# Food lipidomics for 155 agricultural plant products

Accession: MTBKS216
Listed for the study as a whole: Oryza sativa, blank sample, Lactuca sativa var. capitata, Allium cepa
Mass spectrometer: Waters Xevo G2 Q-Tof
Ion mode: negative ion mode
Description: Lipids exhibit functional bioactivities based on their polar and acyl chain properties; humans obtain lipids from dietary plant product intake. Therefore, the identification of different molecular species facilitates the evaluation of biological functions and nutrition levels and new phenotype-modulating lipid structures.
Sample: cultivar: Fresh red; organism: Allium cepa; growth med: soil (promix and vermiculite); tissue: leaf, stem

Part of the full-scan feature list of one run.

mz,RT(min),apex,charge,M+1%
234.763,13.56,3.9e2,-,-
230.762,13.56,3.4e2,-,-
137.013,13.56,2.8e2,-,-
184.918,13.56,2.3e2,-,-
178.975,13.56,3.1e2,-,-
320.721,13.56,2.7e2,-,-
219.840,13.57,4.3e2,-,-
256.954,13.57,3.4e2,-,-
341.052,13.57,2.2e2,-,-
144.879,13.57,3.1e2,-,-
228.982,13.57,2.8e2,-,-
203.943,13.59,3.3e2,-,-
106.039,13.59,2.3e2,-,-
176.845,13.60,8.1e2,-,-
322.717,13.60,5.1e2,-,-
320.707,13.60,3.5e2,-,-
210.947,13.60,7.5e2,-,-
123.059,13.60,3.8e2,-,-
120.057,13.60,2.3e2,-,-
109.041,13.61,6.5e2,-,-
278.739,13.61,3.3e2,-,-
162.840,13.61,3.4e2,-,-
180.840,13.62,7.6e2,-,-
102.949,13.62,4.5e2,-,-
341.047,13.62,2.2e2,-,-
174.954,13.63,3.7e2,-,-
178.976,13.63,2.0e2,-,-
322.713,13.64,3.4e2,-,-
252.995,13.64,2.2e2,-,-
137.012,13.65,3.0e2,-,-
219.847,13.65,6.3e2,-,-
197.810,13.65,2.3e2,-,-
256.959,13.66,4.0e2,-,-
210.950,13.66,5.2e2,-,-
228.975,13.67,3.5e2,-,-
320.715,13.67,3.1e2,-,-
142.881,13.67,2.4e2,-,-
671.468,13.67,2.1e2,-,-
178.980,13.67,2.4e2,-,-
166.910,13.67,2.5e2,-,-
109.040,13.68,6.6e2,-,-
180.838,13.68,6.6e2,-,-
106.041,13.68,3.3e2,-,-
144.882,13.68,2.8e2,-,-
178.976,13.69,3.1e2,-,-
695.459,13.69,2.1e2,-,-
162.838,13.70,4.3e2,-,-
206.972,13.70,3.5e2,-,-
160.845,13.71,2.1e2,-,-
219.848,13.71,6.5e2,-,-
341.049,13.71,3.8e2,-,-
203.941,13.71,2.8e2,-,-
100.933,13.71,2.1e2,-,-
230.765,13.72,3.9e2,-,-
139.901,13.72,2.2e2,-,-
180.839,13.72,8.0e2,-,-
174.955,13.72,2.6e2,-,-
320.719,13.72,2.3e2,-,-
276.739,13.73,4.1e2,-,-
669.459,13.73,2.1e2,-,-
125.898,13.73,5.9e2,-,-
160.840,13.74,2.6e2,-,-
221.840,13.74,4.0e2,-,-
232.761,13.75,3.6e2,-,-
125.877,13.75,2.5e2,-,-
144.878,13.75,2.2e2,-,-
320.714,13.75,3.9e2,-,-
197.810,13.76,2.8e2,-,-
142.881,13.76,2.2e2,-,-
106.041,13.76,2.2e2,-,-
136.863,13.77,5.6e2,-,-
278.742,13.78,3.7e2,-,-
144.882,13.78,3.1e2,-,-
230.763,13.78,2.1e2,-,-
206.971,13.78,4.6e2,-,-
142.884,13.78,2.9e2,-,-
295.044,13.79,3.1e2,-,-
166.905,13.80,5.3e2,-,-
228.984,13.81,2.0e2,-,-
219.846,13.81,4.4e2,-,-
230.768,13.81,3.1e2,-,-
320.719,13.82,2.4e2,-,-
197.813,13.83,4.1e2,-,-
210.953,13.83,3.4e2,-,-
341.049,13.83,2.8e2,-,-
136.863,13.83,3.2e2,-,-
322.718,13.84,6.2e2,-,-
206.970,13.84,3.0e2,-,-
132.870,13.84,8.4e2,-,-
174.955,13.84,4.4e2,-,-
320.715,13.84,3.8e2,-,-
184.926,13.84,3.2e2,-,-
162.838,13.84,2.7e2,-,-
280.736,13.85,2.0e2,-,-
278.741,13.86,4.4e2,-,-
182.930,13.86,2.5e2,-,-
256.959,13.86,3.3e2,-,-
136.861,13.87,3.9e2,-,-
106.044,13.87,2.5e2,-,-
137.012,13.88,3.8e2,-,-
276.742,13.89,3.3e2,-,-
182.923,13.89,4.8e2,-,-
205.934,13.89,2.0e2,-,-
320.712,13.90,4.3e2,-,-
252.991,13.90,3.0e2,-,-
232.763,13.90,4.6e2,-,-
184.918,13.90,4.5e2,-,-
144.883,13.90,3.0e2,-,-
197.807,13.90,2.9e2,-,-
102.948,13.90,2.6e2,-,-
160.844,13.90,2.3e2,-,-
295.046,13.91,2.4e2,-,-
137.008,13.91,5.8e2,-,-
182.920,13.92,6.0e2,-,-
232.766,13.92,3.7e2,-,-
230.768,13.92,2.2e2,-,-
178.979,13.92,2.1e2,-,-
206.974,13.93,2.9e2,-,-
320.717,13.94,3.6e2,-,-
276.741,13.94,2.6e2,-,-
136.859,13.94,3.1e2,-,-
144.885,13.94,3.3e2,-,-
278.741,13.94,2.7e2,-,-
210.948,13.95,6.0e2,-,-
137.006,13.95,3.1e2,-,-
174.958,13.95,2.1e2,-,-
234.762,13.97,3.1e2,-,-
134.037,13.97,2.4e2,-,-
324.717,13.97,3.4e2,-,-
320.718,13.98,4.1e2,-,-
210.903,13.98,3.7e2,-,-
162.841,13.98,4.1e2,-,-
252.996,13.98,2.6e2,-,-
123.057,13.98,2.5e2,-,-
182.920,13.99,7.0e2,-,-
341.048,13.99,3.5e2,-,-
322.710,13.99,3.5e2,-,-
142.884,13.99,2.8e2,-,-
230.771,13.99,2.0e2,-,-
221.844,13.99,6.8e2,-,-
219.849,13.99,4.0e2,-,-
166.907,13.99,2.4e2,-,-
255.827,13.99,2.4e2,-,-
141.868,13.99,2.8e2,-,-
261.890,13.99,2.3e2,-,-
134.989,13.99,2.3e2,-,-
178.976,14.00,2.9e2,-,-
106.040,14.00,2.4e2,-,-
219.846,14.01,4.7e2,-,-
180.925,14.01,8.6e2,-,-
203.944,14.02,3.6e2,-,-
278.737,14.03,3.7e2,-,-
195.808,14.03,3.3e2,-,-
100.934,14.03,2.6e2,-,-
136.865,14.04,3.5e2,-,-
295.040,14.04,4.3e2,-,-
221.844,14.05,7.6e2,-,-
137.010,14.05,4.0e2,-,-
197.813,14.05,3.7e2,-,-
182.919,14.06,5.1e2,-,-
210.951,14.08,5.8e2,-,-
341.047,14.08,3.2e2,-,-
136.862,14.08,2.9e2,-,-
144.882,14.08,2.8e2,-,-
195.815,14.08,2.6e2,-,-
187.863,14.09,2.0e2,-,-
320.718,14.10,4.5e2,-,-
322.716,14.10,3.8e2,-,-
109.042,14.10,7.4e2,-,-
178.980,14.10,3.4e2,-,-
206.973,14.11,4.5e2,-,-
232.764,14.11,2.7e2,-,-
142.882,14.11,2.0e2,-,-
219.847,14.12,4.9e2,-,-
132.868,14.12,8.0e2,-,-
318.719,14.12,2.1e2,-,-
174.955,14.12,2.1e2,-,-
182.922,14.13,5.6e2,-,-
324.708,14.13,2.3e2,-,-
106.040,14.13,2.8e2,-,-
278.737,14.13,2.0e2,-,-
341.043,14.14,3.6e2,-,-
252.998,14.14,2.2e2,-,-
232.761,14.14,2.2e2,-,-
320.722,14.14,2.5e2,-,-
276.744,14.15,3.3e2,-,-
137.004,14.15,2.3e2,-,-
180.925,14.15,8.5e2,-,-
184.951,14.15,4.0e2,-,-
234.760,14.16,3.1e2,-,-
322.712,14.16,2.5e2,-,-
195.811,14.17,2.8e2,-,-
141.868,14.17,2.1e2,-,-
160.843,14.17,2.0e2,-,-
132.866,14.17,6.0e2,-,-
136.867,14.17,3.3e2,-,-
221.840,14.17,2.7e2,-,-
136.863,14.18,5.3e2,-,-
182.919,14.18,5.8e2,-,-
206.974,14.18,5.1e2,-,-
232.768,14.18,2.4e2,-,-
142.882,14.19,2.3e2,-,-
210.947,14.19,6.9e2,-,-
221.843,14.19,5.1e2,-,-
276.735,14.19,3.5e2,-,-
178.977,14.20,5.3e2,-,-
141.869,14.21,3.1e2,-,-
195.808,14.22,5.7e2,-,-
305.943,14.22,3.0e2,-,-
210.951,14.23,6.5e2,-,-
278.734,14.24,3.4e2,-,-
180.925,14.24,8.2e2,-,-
197.803,14.24,3.8e2,-,-
276.743,14.24,2.2e2,-,-
197.813,14.25,3.8e2,-,-
174.957,14.25,2.8e2,-,-
123.055,14.25,2.2e2,-,-
320.714,14.26,3.6e2,-,-
295.044,14.26,3.0e2,-,-
160.841,14.27,3.4e2,-,-
182.925,14.28,2.8e2,-,-
110.044,14.28,2.2e2,-,-
182.956,14.28,2.1e2,-,-
187.863,14.28,2.5e2,-,-
144.884,14.29,2.3e2,-,-
136.865,14.29,2.3e2,-,-
219.840,14.29,5.1e2,-,-
341.050,14.30,5.6e2,-,-
221.844,14.30,5.0e2,-,-
324.715,14.30,2.2e2,-,-
187.859,14.31,2.6e2,-,-
257.823,14.31,2.2e2,-,-
106.039,14.31,3.2e2,-,-
256.951,14.31,2.8e2,-,-
137.009,14.33,4.3e2,-,-
206.973,14.33,4.2e2,-,-
142.880,14.33,2.6e2,-,-
261.896,14.33,2.5e2,-,-
252.997,14.33,2.3e2,-,-
221.838,14.33,4.4e2,-,-
174.956,14.33,2.6e2,-,-
324.712,14.33,3.0e2,-,-
232.769,14.33,2.1e2,-,-
180.926,14.34,5.0e2,-,-
195.813,14.34,2.2e2,-,-
320.715,14.35,4.9e2,-,-
162.841,14.35,2.5e2,-,-
136.862,14.36,2.7e2,-,-
182.920,14.36,3.1e2,-,-
206.973,14.37,3.8e2,-,-
106.043,14.38,2.4e2,-,-
142.892,14.38,2.3e2,-,-
320.716,14.38,4.5e2,-,-
136.866,14.38,3.3e2,-,-
142.879,14.39,2.8e2,-,-
144.883,14.39,2.0e2,-,-
162.841,14.40,3.5e2,-,-
164.838,14.40,3.1e2,-,-
219.847,14.41,7.7e2,-,-
132.868,14.41,6.3e2,-,-
295.045,14.41,5.3e2,-,-
160.840,14.41,2.8e2,-,-
278.742,14.41,2.3e2,-,-
324.720,14.41,2.1e2,-,-
210.951,14.42,6.6e2,-,-
197.807,14.42,3.7e2,-,-
178.977,14.42,3.7e2,-,-
324.709,14.43,2.0e2,-,-
221.843,14.44,5.2e2,-,-
182.923,14.44,4.3e2,-,-
127.867,14.45,3.4e2,-,-
187.864,14.45,2.1e2,-,-
164.835,14.45,2.6e2,-,-
199.809,14.45,2.1e2,-,-
256.959,14.47,2.2e2,-,-
276.745,14.47,3.2e2,-,-
278.739,14.47,3.0e2,-,-
341.051,14.48,3.0e2,-,-
